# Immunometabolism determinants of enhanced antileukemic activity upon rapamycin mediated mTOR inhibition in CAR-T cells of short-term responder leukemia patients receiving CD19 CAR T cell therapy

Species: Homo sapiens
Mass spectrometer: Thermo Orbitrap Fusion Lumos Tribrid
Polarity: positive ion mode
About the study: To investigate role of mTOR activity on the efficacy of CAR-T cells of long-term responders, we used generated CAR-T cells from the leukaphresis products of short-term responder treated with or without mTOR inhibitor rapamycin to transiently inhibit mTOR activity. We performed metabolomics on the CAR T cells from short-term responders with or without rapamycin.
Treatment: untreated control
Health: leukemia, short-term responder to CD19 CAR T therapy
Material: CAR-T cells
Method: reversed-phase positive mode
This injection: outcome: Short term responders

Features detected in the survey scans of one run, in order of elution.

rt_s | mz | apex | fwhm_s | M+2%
892 | 368.316 | 1.1e6 | 6 | -
892 | 539.129 | 8.7e5 | 3 | -
892 | 486.379 | 5.6e5 | 31 | -
892 | 412.342 | 5.2e5 | 4 | -
892 | 759.637 | 5.1e5 | 9 | -
892 | 478.265 | 4.3e5 | 6 | -
892 | 449.326 | 4.0e5 | 5 | -
892 | 536.343 | 3.4e5 | 5 | -
893 | 502.374 | 8.1e5 | 9 | -
893 | 753.562 | 6.0e5 | 49 | -
893 | 414.322 | 5.5e5 | 7 | -
893 | 399.238 | 5.4e5 | 37 | -
893 | 100.014 | 5.2e5 | 4 | -
893 | 529.262 | 5.0e5 | 25 | -
893 | 393.264 | 4.5e5 | 17 | -
893 | 415.233 | 4.1e5 | 13 | -
893 | 458.348 | 7.5e5 | 14 | -
893 | 377.305 | 5.6e5 | 29 | -
893 | 534.328 | 5.2e5 | 43 | -
893 | 437.215 | 4.8e5 | 18 | -
893 | 107.086 | 3.5e5 | 4 | -
894 | 194.118 | 5.2e5 | 7 | -
894 | 171.149 | 4.7e5 | 13 | -
894 | 403.232 | 1.3e6 | 5 | -
894 | 572.335 | 7.8e5 | 8 | -
894 | 551.395 | 6.6e5 | 4 | -
894 | 680.451 | 5.6e5 | 18 | -
894 | 153.055 | 4.7e5 | 87 | -
894 | 155.070 | 4.4e5 | 11 | -
894 | 820.599 | 4.3e5 | 2 | -
895 | 458.384 | 9.7e5 | 16 | -
895 | 814.687 | 7.0e5 | 56 | -
895 | 787.669 | 5.3e5 | 6 | -
895 | 290.196 | 5.2e5 | 28 | -
895 | 575.304 | 4.3e5 | 6 | -
895 | 437.256 | 4.3e5 | 7 | -
895 | 507.331 | 4.1e5 | 7 | -
895 | 477.356 | 3.9e5 | 4 | -
895 | 332.243 | 3.9e5 | 4 | -
895 | 786.599 | 1.4e6 | 82 | -
895 | 122.100 | 7.5e5 | 23 | -
895 | 149.602 | 6.2e5 | 3 | -
895 | 355.211 | 5.8e5 | 76 | -
895 | 421.261 | 5.8e5 | 11 | -
895 | 287.149 | 4.8e5 | 5 | -
895 | 177.091 | 4.4e5 | 24 | -
895 | 371.168 | 4.3e5 | 5 | -
895 | 111.044 | 3.9e5 | 15 | -
895 | 429.210 | 3.7e5 | 6 | -
896 | 558.319 | 1.1e6 | 4 | -
896 | 522.119 | 7.5e5 | 4 | -
896 | 465.431 | 3.9e5 | 5 | -
897 | 732.551 | 1.8e6 | 17 | -
897 | 556.155 | 1.4e6 | 4 | -
897 | 521.118 | 1.3e6 | 5 | -
897 | 223.064 | 1.1e6 | 10 | -
897 | 726.544 | 9.0e5 | 47 | -
897 | 248.059 | 6.2e5 | 6 | -
897 | 471.220 | 6.1e5 | 104 | -
897 | 435.347 | 5.5e5 | 16 | -
897 | 366.212 | 5.2e5 | 31 | -
897 | 453.248 | 5.2e5 | 13 | -
897 | 483.295 | 5.2e5 | 9 | -
897 | 180.102 | 5.1e5 | 10 | -
897 | 299.186 | 5.0e5 | 14 | -
897 | 281.051 | 4.9e5 | 3 | -
897 | 267.196 | 4.8e5 | 20 | -
897 | 138.099 | 4.4e5 | 6 | -
897 | 481.279 | 3.9e5 | 10 | -
897 | 343.211 | 3.8e5 | 14 | -
897 | 293.211 | 3.6e5 | 7 | -
897 | 507.368 | 7.3e5 | 4 | -
897 | 470.384 | 6.4e5 | 27 | -
897 | 523.116 | 4.9e5 | 3 | -
897 | 374.290 | 4.8e5 | 6 | -
897 | 413.179 | 3.3e5 | 5 | -
898 | 149.619 | 9.9e5 | 3 | -
898 | 689.525 | 7.9e5 | 6 | -
898 | 178.289 | 7.4e5 | 3 | -
898 | 313.238 | 4.8e5 | 14 | -
898 | 381.300 | 4.7e5 | 3 | -
898 | 474.270 | 4.6e5 | 11 | -
898 | 100.014 | 4.6e5 | 7 | -
898 | 227.201 | 4.2e5 | 5 | -
898 | 443.263 | 4.3e5 | 18 | -
898 | 423.275 | 4.0e5 | 7 | -
899 | 477.336 | 1.6e6 | 3 | -
899 | 207.017 | 5.0e5 | 5 | -
899 | 283.191 | 4.5e5 | 22 | -
899 | 313.201 | 4.2e5 | 6 | -
899 | 573.288 | 4.2e5 | 6 | -
899 | 279.093 | 3.8e5 | 5 | -
899 | 199.096 | 3.3e5 | 4 | -
899 | 750.543 | 1.0e6 | 37 | -
899 | 441.247 | 8.6e5 | 37 | -
899 | 706.452 | 6.4e5 | 3 | -
899 | 196.006 | 6.1e5 | 53 | -
899 | 463.341 | 5.7e5 | 16 | -
899 | 367.284 | 5.5e5 | 14 | -
899 | 163.148 | 3.4e5 | 5 | -
900 | 508.305 | 9.4e5 | 5 | -
900 | 518.332 | 4.7e5 | 14 | -
900 | 363.326 | 4.7e5 | 4 | -
900 | 161.133 | 4.7e5 | 9 | -
900 | 727.548 | 4.3e5 | 2 | -
900 | 475.340 | 3.7e5 | 5 | -
901 | 229.144 | 4.3e5 | 5 | -
901 | 812.616 | 3.8e5 | 5 | -
901 | 222.149 | 5.5e5 | 32 | -
901 | 191.107 | 4.7e5 | 13 | -
902 | 649.401 | 1.0e6 | 13 | -
902 | 776.232 | 6.1e5 | 16 | -
902 | 393.300 | 4.6e5 | 6 | -
902 | 499.289 | 4.0e5 | 5 | -
902 | 456.280 | 3.8e5 | 6 | -
902 | 263.164 | 3.6e5 | 4 | -
902 | 733.555 | 8.4e5 | 18 | -
902 | 363.311 | 7.6e5 | 5 | -
902 | 397.222 | 6.6e5 | 42 | -
902 | 286.165 | 6.4e5 | 22 | -
902 | 309.131 | 5.7e5 | 84 | -
902 | 179.143 | 5.5e5 | 63 | -
902 | 524.307 | 4.4e5 | 9 | -
902 | 485.236 | 3.7e5 | 4 | -
902 | 269.211 | 3.4e5 | 3 | -
903 | 397.331 | 1.5e6 | 10 | -
903 | 149.611 | 1.3e6 | 10 | -
903 | 221.117 | 6.5e5 | 12 | -
903 | 429.319 | 5.5e5 | 4 | -
903 | 557.294 | 5.0e5 | 9 | -
903 | 225.149 | 4.9e5 | 15 | -
903 | 291.196 | 4.8e5 | 4 | -
903 | 302.160 | 4.7e5 | 12 | -
904 | 380.337 | 2.1e6 | 5 | -
904 | 769.557 | 1.1e6 | 41 | -
904 | 686.439 | 8.2e5 | 23 | -
904 | 419.315 | 7.8e5 | 17 | -
904 | 137.132 | 7.0e5 | 77 | -
904 | 194.118 | 5.2e5 | 5 | -
904 | 437.215 | 4.9e5 | 17 | -
904 | 197.154 | 4.3e5 | 6 | -
904 | 469.241 | 4.2e5 | 9 | -
904 | 169.977 | 4.0e5 | 6 | -
904 | 307.153 | 3.8e5 | 8 | -
904 | 654.332 | 2.2e6 | 4 | -
904 | 688.521 | 1.8e6 | 5 | -
904 | 671.359 | 1.1e6 | 2 | -
904 | 336.311 | 8.3e5 | 6 | -
904 | 284.911 | 6.3e5 | 81 | -
904 | 337.203 | 6.2e5 | 22 | -
904 | 323.258 | 5.6e5 | 17 | -
904 | 437.255 | 4.7e5 | 15 | -
904 | 453.210 | 4.1e5 | 5 | -
905 | 530.348 | 2.1e6 | 3 | -
905 | 528.426 | 7.0e5 | 19 | -
905 | 428.337 | 6.5e5 | 32 | -
905 | 339.142 | 6.2e5 | 63 | -
905 | 314.196 | 6.0e5 | 8 | -
905 | 787.669 | 5.9e5 | 7 | -
905 | 453.358 | 5.8e5 | 14 | -
905 | 508.275 | 5.4e5 | 4 | -
905 | 486.379 | 5.4e5 | 11 | -
905 | 794.569 | 5.2e5 | 9 | -
905 | 153.055 | 5.2e5 | 16 | -
905 | 474.306 | 5.0e5 | 13 | -
905 | 421.331 | 4.9e5 | 9 | -
905 | 406.280 | 4.6e5 | 15 | -
905 | 336.238 | 4.6e5 | 10 | -
905 | 353.305 | 4.3e5 | 7 | -
905 | 565.567 | 9.1e5 | 32 | -
905 | 442.389 | 6.6e5 | 10 | -
905 | 323.295 | 6.4e5 | 12 | -
905 | 454.389 | 5.0e5 | 11 | -
906 | 768.554 | 2.0e6 | 47 | -
906 | 414.358 | 1.1e6 | 13 | -
906 | 400.342 | 8.0e5 | 5 | -
906 | 151.075 | 7.3e5 | 66 | -
906 | 514.410 | 7.1e5 | 34 | -
906 | 354.285 | 6.1e5 | 31 | -
906 | 515.247 | 5.6e5 | 9 | -
906 | 171.149 | 5.5e5 | 11 | -
906 | 520.312 | 5.4e5 | 8 | -
906 | 427.269 | 5.3e5 | 5 | -
906 | 575.305 | 3.9e5 | 7 | -
906 | 409.332 | 8.7e5 | 16 | -
906 | 780.553 | 6.6e5 | 31 | -
906 | 504.318 | 5.1e5 | 16 | -
907 | 251.047 | 9.9e5 | 5 | -
907 | 138.995 | 6.1e5 | 53 | -
907 | 242.248 | 5.2e5 | 4 | -
908 | 196.005 | 5.8e5 | 3 | -
908 | 243.123 | 5.6e5 | 46 | -
908 | 443.264 | 5.5e5 | 7 | -
908 | 832.583 | 5.9e5 | 11 | -
908 | 167.070 | 5.5e5 | 8 | -
908 | 544.421 | 4.7e5 | 9 | -
909 | 423.347 | 1.0e6 | 7 | -
909 | 456.369 | 5.9e5 | 7 | -
909 | 512.306 | 5.5e5 | 7 | -
909 | 405.336 | 5.4e5 | 3 | -
